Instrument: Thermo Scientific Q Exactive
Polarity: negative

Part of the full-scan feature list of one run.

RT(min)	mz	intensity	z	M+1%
3.12	174.056	6.9e5	1	11
3.15	159.056	8.5e5	1	9
3.16	73.029	1.7e6	1	4
3.21	235.953	5.3e5	-	-
3.24	172.958	1.3e6	-	-
3.27	141.017	8.4e5	-	-
3.28	154.947	6.8e5	-	-
3.32	85.999	2.5e6	1	1
3.32	114.936	8.3e5	1	2
3.35	142.917	5.0e5	-	-
3.35	140.919	4.8e5	-	-
3.39	252.884	6.4e5	-	-
3.41	254.882	6.7e5	-	-
3.41	163.040	5.1e5	1	10
3.41	158.124	5.0e5	-	-
3.43	75.008	8.2e5	-	-
3.50	158.124	7.5e5	-	-
3.50	155.061	7.2e5	-	-
3.52	157.998	6.0e5	-	-
3.54	157.997	7.4e5	1	11
3.56	114.936	4.9e5	-	-
3.57	144.045	1.2e7	1	10
3.57	283.264	3.8e6	1	20
3.57	158.124	7.8e5	1	9
3.58	129.055	3.4e6	-	-
3.58	157.998	6.9e5	1	13
3.59	130.066	1.5e6	-	-
3.62	158.061	6.1e7	1	11
3.66	158.124	7.6e5	-	-
3.67	164.035	5.2e5	1	8
3.71	158.125	5.0e5	-	-
3.72	255.233	1.1e7	1	17
3.74	158.124	6.9e5	-	-
3.80	293.176	4.2e6	1	19
3.90	213.051	1.3e6	-	-
3.90	227.201	8.4e5	1	14
4.11	199.170	1.1e6	1	14
4.11	162.056	6.3e5	1	9
4.11	219.077	5.8e5	-	-
4.18	94.980	7.8e6	-	-
4.18	119.017	2.6e6	1	4
4.18	76.970	9.9e5	-	-
4.21	101.024	6.2e6	1	4
4.21	160.040	1.5e6	1	11
4.21	163.076	8.9e5	1	11
4.23	129.056	2.9e6	1	7
4.23	155.002	2.2e6	1	3
4.23	171.139	1.5e6	1	10
4.23	115.040	7.4e5	1	8
4.25	169.098	2.8e6	1	9
4.25	142.087	2.2e6	1	8
4.25	89.024	1.0e6	1	4
4.25	333.091	6.8e5	1	15
4.25	149.061	6.3e5	-	-
4.25	166.051	5.5e5	-	-
4.28	190.051	1.8e7	1	11
4.28	174.056	1.5e7	1	11
4.28	121.029	9.4e6	1	7
4.28	218.046	8.3e6	1	12
4.28	157.123	5.9e6	1	10
4.28	130.066	4.2e6	1	2
4.28	135.045	3.3e6	1	9
4.28	146.061	2.4e6	1	10
4.28	87.009	2.3e6	1	4
4.28	217.062	9.8e5	1	14
4.28	136.040	9.4e5	1	7
4.28	254.022	9.2e5	-	-
4.28	229.044	8.5e5	-	-
4.28	83.025	7.2e5	-	-
4.28	131.037	5.1e5	-	-
4.28	165.019	5.0e5	-	-
4.30	143.108	4.0e6	1	9
4.30	172.040	3.3e6	1	10
4.30	171.056	1.1e6	1	5
4.30	116.050	1.0e6	1	7
4.30	148.040	7.9e5	1	8
4.30	188.035	7.3e5	-	-
4.30	93.034	6.3e5	-	-
4.30	128.072	5.9e5	-	-
4.30	183.041	5.2e5	-	-
4.30	155.082	5.2e5	-	-
4.30	162.019	4.7e5	1	10
4.33	219.077	2.3e6	1	10
4.33	115.076	1.8e6	1	5
4.33	145.041	1.3e6	1	9
4.33	101.061	1.2e6	1	5
4.33	129.092	1.1e6	-	-
4.33	766.539	1.0e6	1	46
4.33	183.066	4.9e5	-	-
4.35	95.025	1.0e7	1	5
4.35	241.073	6.6e6	1	13
4.35	182.046	1.1e6	-	-
4.35	152.035	1.1e6	-	-
4.35	265.075	6.4e5	1	9
4.35	247.120	6.3e5	1	13
4.35	164.035	5.7e5	-	-
4.35	135.971	5.6e5	-	-
4.35	156.030	5.0e5	-	-
4.35	87.045	4.9e5	-	-
4.40	114.936	6.8e5	-	-
4.62	121.040	4.0e6	1	7
4.64	172.088	6.5e5	1	11
4.64	216.078	6.4e5	1	11
4.69	172.958	8.3e5	-	-
4.77	73.029	9.2e5	-	-
4.84	141.017	4.8e5	-	-
4.99	135.045	7.3e5	-	-
5.14	135.045	7.3e5	-	-
5.21	208.934	8.6e5	-	-
5.21	345.087	6.3e5	-	-
5.26	114.936	5.5e5	-	-
5.28	158.046	1.2e6	1	6
5.38	134.894	5.2e5	-	-
5.78	135.045	4.6e5	-	-
6.71	293.176	2.9e6	1	19
6.71	329.152	7.5e5	1	18
6.74	150.056	6.8e6	1	9
6.76	168.066	2.2e7	1	9
6.76	204.043	5.1e6	1	9
6.76	166.051	1.7e6	1	8
6.76	138.056	1.1e6	1	7
6.76	122.061	7.5e5	-	-
6.83	183.060	1.0e6	-	-
6.83	136.052	8.2e5	-	-
6.86	243.082	5.3e5	-	-
6.93	118.041	9.1e5	-	-
6.93	154.062	5.6e5	-	-
7.19	123.902	2.1e6	-	-
7.19	125.900	8.7e5	-	-
7.19	345.087	8.1e5	1	11
7.19	206.082	5.5e5	-	-
7.19	125.899	5.1e5	-	-
7.21	132.868	8.5e5	-	-
7.21	134.865	5.5e5	-	-
7.24	201.055	7.8e5	1	7
7.33	172.098	6.2e5	-	-
7.52	330.481	1.6e6	-	-
7.52	408.988	4.8e5	-	-
7.55	303.980	1.6e6	-	-
7.55	355.984	1.5e6	-	-
7.55	357.982	1.0e6	-	-
7.55	464.986	8.1e5	-	-
7.55	460.992	6.8e5	-	-
7.55	407.989	6.8e5	-	-
7.55	498.325	6.7e5	1	13
7.55	382.486	6.4e5	-	-
7.55	498.990	6.4e5	-	-
7.55	461.991	5.8e5	-	-
7.55	489.491	5.3e5	-	-
7.59	329.483	2.0e6	-	-
7.62	142.973	9.9e6	-	-
7.62	140.976	9.9e6	-	-
7.62	195.976	8.4e6	-	-
7.62	70.946	6.9e6	-	-
7.62	193.979	6.5e6	-	-
7.62	87.973	5.8e6	-	-
7.62	72.943	5.1e6	-	-
7.62	197.973	4.2e6	-	-
7.62	89.970	4.0e6	-	-
7.62	144.970	3.3e6	-	-
7.62	301.983	2.0e6	-	-
7.62	125.946	1.9e6	-	-
7.62	123.949	1.8e6	-	-
7.62	248.979	1.8e6	-	-
7.62	328.484	1.7e6	-	-
7.62	356.983	1.7e6	-	-
7.62	354.986	1.6e6	-	-
7.62	462.989	1.2e6	1	49
7.62	106.923	1.2e6	-	-
7.62	108.920	1.1e6	-	-
7.62	246.982	1.1e6	-	-
7.62	409.986	9.9e5	-	-
7.62	74.940	9.8e5	-	-
7.62	327.486	9.3e5	-	-
7.62	199.970	9.3e5	-	-
7.62	299.986	8.9e5	-	-
7.62	383.485	6.5e5	-	-
7.62	127.943	6.4e5	-	-
7.62	305.977	6.3e5	-	-
7.62	358.980	6.1e5	-	-
7.62	353.987	6.0e5	-	-
7.62	694.667	5.3e5	-	-
7.64	250.976	1.2e6	-	-
7.64	331.480	9.7e5	-	-
7.64	91.967	7.1e5	-	-
7.64	499.656	5.8e5	-	-
7.64	515.992	5.1e5	-	-
7.64	411.983	5.1e5	1	22
7.69	77.015	5.3e5	-	-
7.71	101.024	1.6e6	1	4
7.71	103.040	1.0e6	-	-
7.74	73.029	1.1e6	1	3
7.76	125.899	1.3e6	-	-
7.78	92.928	1.5e6	-	-
7.78	94.925	1.1e6	-	-
7.78	218.093	4.8e5	1	11
7.81	279.039	2.7e6	1	10
7.81	150.056	5.2e5	1	7
7.81	243.062	4.7e5	-	-
7.83	219.037	1.3e7	-	-
7.83	221.034	4.5e6	-	-
7.83	234.048	2.7e6	1	1
7.83	114.936	1.5e6	1	3
7.83	183.060	1.3e6	-	-
7.83	190.037	1.2e6	1	7
7.83	136.051	1.1e6	-	-
7.83	218.034	1.1e6	-	-
7.83	205.050	9.2e5	-	-
7.83	90.019	8.0e5	-	-
7.83	92.034	5.8e5	-	-
7.83	157.123	5.4e5	-	-
7.83	115.040	5.1e5	1	7
7.86	118.041	1.2e6	-	-
7.86	243.081	6.2e5	-	-
7.88	182.930	8.0e5	1	12
7.90	116.934	7.5e5	-	-
7.90	154.062	6.3e5	-	-
7.93	168.066	1.7e6	1	9
7.93	167.836	5.0e5	-	-
7.95	142.051	1.7e6	1	7
7.95	98.061	7.4e5	1	5
7.98	126.905	2.0e6	-	-
7.98	209.949	8.9e5	1	12
8.07	208.934	7.0e5	-	-
8.15	246.056	8.3e5	-	-
8.17	155.001	2.3e6	-	-
8.19	157.036	6.2e5	1	4
8.37	205.098	1.7e6	1	11
8.41	125.900	1.3e6	-	-
8.71	134.894	3.0e6	-	-
8.71	136.891	9.5e5	-	-
8.73	89.024	6.6e6	1	4
8.78	171.114	3.0e6	1	9
8.80	103.040	1.2e7	1	4
8.80	144.103	5.4e5	1	8
8.85	119.947	5.6e5	-	-
9.05	171.114	1.7e6	1	9
9.10	83.025	5.7e5	-	-
9.14	203.082	2.7e7	1	12
9.14	261.041	8.0e5	-	-
9.14	116.050	8.0e5	1	9
9.17	116.928	8.8e5	-	-
9.19	368.161	5.2e5	1	26
9.19	390.143	4.6e5	1	23
9.21	164.071	2.4e8	1	10
9.21	147.045	9.7e6	1	10
9.21	126.905	1.7e6	-	-
9.21	246.074	1.6e6	1	14
9.21	329.150	9.7e5	1	16
9.21	260.059	9.1e5	1	14
9.21	165.069	8.7e5	1	9
9.24	125.900	1.6e6	-	-
9.24	351.132	1.0e6	1	16
9.24	127.897	5.4e5	-	-
9.26	222.030	7.5e5	1	10
9.26	119.947	5.8e5	-	-
9.31	114.936	1.2e6	-	-
9.33	164.004	2.6e6	-	-
9.35	255.233	7.0e5	-	-
9.35	157.123	5.5e5	-	-
9.35	189.070	5.0e5	-	-
9.35	119.947	4.8e5	-	-
9.45	88.040	6.3e5	-	-
9.47	281.099	8.5e6	1	9
9.47	437.214	7.0e6	1	17
9.47	254.080	5.5e6	1	8
9.47	218.000	8.4e5	1	10
9.47	276.062	6.1e5	1	8
9.47	303.081	5.1e5	1	7
9.59	130.134	1.3e6	-	-
9.61	116.928	6.1e5	-	-
9.61	88.040	5.7e5	-	-
9.64	119.947	5.4e5	-	-
9.64	115.040	4.6e5	-	-
9.66	130.040	5.8e6	1	6
9.68	131.084	1.9e6	1	8
9.68	88.040	7.5e5	-	-
9.70	130.087	5.3e8	1	7
9.70	218.103	9.6e7	1	10
9.70	437.214	3.7e6	1	20
9.70	119.017	2.5e6	-	-
9.70	293.176	1.9e6	-	-
9.70	261.182	1.4e6	1	13
9.70	146.082	1.2e6	1	7
9.70	357.109	6.9e5	1	27
9.70	322.077	6.0e5	-	-
9.70	188.046	5.2e5	1	7
9.73	283.164	2.0e6	1	12
9.73	226.075	1.6e6	1	8
9.73	132.867	1.1e6	-	-
9.73	288.076	7.4e5	1	14
9.75	190.037	5.7e6	1	8
9.75	212.090	2.8e6	1	8
9.75	253.032	5.4e5	-	-
9.77	94.980	1.9e6	-	-
9.80	130.040	5.5e6	1	7
9.82	115.040	5.2e5	-	-
9.84	92.928	4.8e5	-	-
9.91	130.040	1.7e6	-	-
9.94	114.936	6.5e5	-	-
10.01	126.905	1.4e6	-	-
10.01	157.098	5.2e5	-	-
10.03	160.061	1.3e6	1	6
10.10	126.905	1.7e6	-	-
10.13	121.029	2.6e6	1	8
10.15	116.035	5.3e5	-	-
10.15	224.165	4.7e5	1	12
10.17	179.038	8.6e5	1	6
10.17	119.947	6.2e5	-	-
10.20	300.168	5.0e5	-	-
10.22	132.867	1.2e6	-	-
10.27	130.087	5.8e8	1	7
10.27	268.122	4.2e6	1	8
10.27	226.075	3.5e6	1	7
10.27	212.090	3.0e6	1	8
10.27	169.098	2.4e6	1	10
10.27	261.182	2.3e6	1	11
10.27	131.084	2.2e6	1	7
10.27	283.164	2.1e6	1	10
10.27	134.866	6.3e5	-	-
10.27	359.150	5.3e5	1	17
10.29	123.902	3.9e6	-	-
10.29	250.111	1.6e6	1	11
10.29	288.076	1.2e6	1	8
10.29	125.899	1.2e6	-	-
10.29	114.936	8.2e5	-	-
10.29	134.864	7.9e5	-	-
10.34	130.134	7.2e6	1	7
10.47	126.905	1.5e6	-	-
10.57	148.044	2.4e7	1	5
10.59	230.047	5.5e5	1	7
10.62	130.040	9.4e5	-	-
10.86	126.905	1.1e6	-	-
11.37	146.966	4.4e6	-	-
11.37	383.122	9.8e5	1	18
11.37	265.044	6.7e5	1	9
11.39	180.066	3.5e7	1	10
11.39	262.069	1.0e6	1	10
11.39	163.040	4.7e5	1	9
11.54	141.017	9.8e6	1	4
11.54	217.003	9.2e6	1	7
11.54	201.025	3.4e6	1	6
11.54	156.991	4.7e5	-	-
11.58	174.992	1.1e6	-	-
11.61	128.035	1.1e6	1	5
11.63	298.160	7.6e6	1	6
11.63	196.061	5.8e6	1	10
11.63	361.156	2.0e6	1	7
11.63	174.104	7.8e5	1	5
11.63	259.057	7.1e5	-	-
11.63	297.157	6.1e5	-	-
11.66	199.969	6.1e6	1	3
11.66	124.007	1.7e6	-	-
11.66	144.030	5.0e5	1	7
11.70	357.109	2.9e6	1	16
11.70	400.111	1.8e6	1	14
11.73	116.071	2.9e8	1	6
11.73	125.900	1.4e6	-	-
11.73	117.068	1.1e6	1	6
11.73	125.899	1.1e6	-	-
11.73	136.891	6.0e5	-	-
11.75	94.980	2.0e6	-	-
11.75	316.116	1.7e6	1	5
11.75	198.074	1.4e6	1	8
11.75	212.059	6.1e5	-	-
11.77	134.894	1.8e6	-	-
11.77	293.176	1.8e6	1	18
11.77	114.936	8.9e5	-	-
11.94	83.025	7.9e5	1	4
11.94	194.906	6.5e5	-	-
11.94	235.953	5.6e5	-	-
12.11	284.144	1.1e6	1	5
12.20	248.071	1.9e7	-	-
12.20	247.068	1.5e6	-	-
12.22	302.155	1.4e6	-	-
12.22	116.928	1.1e6	-	-
12.22	220.947	5.9e5	-	-
12.25	122.045	1.4e6	-	-
12.25	87.027	8.6e5	-	-
12.25	76.039	4.8e5	-	-
12.27	184.995	2.2e6	-	-
12.27	92.006	8.3e5	-	-
12.27	244.973	7.0e5	-	-
12.29	221.053	6.2e7	1	0
12.29	245.219	1.0e6	-	-
12.29	74.044	6.6e5	-	-
12.29	118.082	5.0e5	-	-
12.29	123.092	4.6e5	-	-
12.32	220.049	5.1e6	-	-
12.32	185.156	3.3e6	-	-
12.32	92.062	1.2e6	-	-
12.34	366.150	2.2e6	-	-
12.34	327.100	7.8e5	-	-
12.34	110.045	4.8e5	-	-
12.36	166.062	2.7e6	-	-
12.36	131.044	1.9e6	-	-
12.36	148.051	1.8e6	-	-
12.36	222.046	1.8e6	-	-
12.36	73.020	1.6e6	-	-
12.36	87.027	1.1e6	-	-
